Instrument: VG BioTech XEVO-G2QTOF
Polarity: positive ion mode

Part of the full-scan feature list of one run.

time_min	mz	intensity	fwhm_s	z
12.77	176.969	5.4e2	1	-
12.77	782.575	4.9e2	2	-
12.77	183.960	4.1e2	1	-
12.77	336.917	4.1e2	1	-
12.77	218.983	3.7e2	1	-
12.77	236.992	3.7e2	1	-
12.77	179.998	9.3e2	0	-
12.77	502.330	5.4e2	2	-
12.77	497.249	4.4e2	1	-
12.77	613.481	3.7e2	1	-
12.77	315.924	3.6e2	1	-
12.77	485.259	3.5e2	1	-
12.77	181.988	9.2e2	2	-
12.77	332.916	7.4e2	2	-
12.77	345.923	5.9e2	2	-
12.77	109.522	5.1e2	2	-
12.77	145.049	3.5e2	1	-
12.77	250.864	8.6e2	1	-
12.77	138.971	7.7e2	1	-
12.77	564.274	4.3e2	1	-
12.77	148.060	3.7e2	1	-
12.78	335.153	8.2e2	1	-
12.78	295.886	6.5e2	1	-
12.78	288.893	5.0e2	1	-
12.78	337.170	4.4e2	1	-
12.78	273.895	4.2e2	2	-
12.78	217.994	4.1e2	1	-
12.78	198.009	3.5e2	1	-
12.78	299.892	6.8e2	1	-
12.78	252.858	6.1e2	1	-
12.78	256.916	5.9e2	2	-
12.78	497.259	5.5e2	2	-
12.78	778.544	3.6e2	2	-
12.78	153.959	8.6e2	2	-
12.78	180.006	6.9e2	0	-
12.78	201.977	6.7e2	2	-
12.78	261.872	6.7e2	2	-
12.78	100.957	6.0e2	1	-
12.78	263.895	4.4e2	1	-
12.78	109.519	5.7e2	1	-
